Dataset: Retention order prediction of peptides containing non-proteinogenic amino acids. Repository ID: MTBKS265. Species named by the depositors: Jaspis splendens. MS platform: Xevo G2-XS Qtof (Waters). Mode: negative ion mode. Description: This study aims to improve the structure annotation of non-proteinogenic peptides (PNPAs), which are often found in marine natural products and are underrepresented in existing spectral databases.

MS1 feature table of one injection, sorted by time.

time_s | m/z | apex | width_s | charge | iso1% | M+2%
754 | 133.035 | 2.3e2 | 1 | - | - | -
754 | 112.985 | 3.9e2 | 4 | - | - | -
755 | 99.930 | 5.3e2 | 1 | - | - | -
755 | 198.866 | 3.1e2 | 2 | - | - | -
755 | 297.158 | 2.9e2 | 1 | - | - | -
755 | 255.065 | 5.2e2 | 2 | - | - | -
755 | 199.845 | 3.2e2 | 1 | - | - | -
755 | 112.991 | 4.2e2 | 0 | - | - | -
755 | 925.231 | 2.3e2 | 2 | - | - | -
755 | 98.939 | 4.0e2 | 1 | - | - | -
755 | 201.866 | 3.7e2 | 1 | - | - | -
755 | 184.873 | 2.6e2 | 1 | - | - | -
755 | 98.943 | 2.6e2 | 1 | - | - | -
756 | 326.186 | 3.4e2 | 6 | - | - | -
756 | 228.854 | 3.2e2 | 1 | - | - | -
756 | 101.937 | 3.9e2 | 1 | - | - | -
756 | 117.928 | 2.7e2 | 3 | - | - | -
756 | 199.848 | 4.3e2 | 1 | - | - | -
756 | 339.201 | 4.8e2 | 2 | - | - | -
756 | 184.869 | 3.4e2 | 1 | - | - | -
756 | 714.194 | 2.6e2 | 0 | 1 | 19 | -
756 | 144.933 | 2.3e2 | 1 | - | - | -
757 | 115.925 | 4.3e2 | 1 | - | - | -
757 | 184.862 | 4.3e2 | 1 | - | - | -
757 | 339.208 | 2.5e2 | 2 | - | - | -
757 | 637.156 | 5.5e2 | 1 | - | - | -
757 | 255.069 | 4.8e2 | 1 | 1 | 27 | -
757 | 713.184 | 3.9e2 | 1 | - | - | -
757 | 99.924 | 6.6e2 | 3 | - | - | -
757 | 112.983 | 3.5e2 | 1 | - | - | -
757 | 102.931 | 2.4e2 | 1 | - | - | -
757 | 339.200 | 3.6e2 | 1 | - | - | -
758 | 98.938 | 3.7e2 | 2 | - | - | -
758 | 383.710 | 4.1e2 | 1 | - | - | -
759 | 198.868 | 4.0e2 | 1 | - | - | -
759 | 102.933 | 2.9e2 | 2 | - | - | -
759 | 637.150 | 2.9e2 | 1 | - | - | -
759 | 339.194 | 4.0e2 | 1 | - | - | -
759 | 383.704 | 3.3e2 | 3 | - | - | -
759 | 326.192 | 2.7e2 | 1 | - | - | -
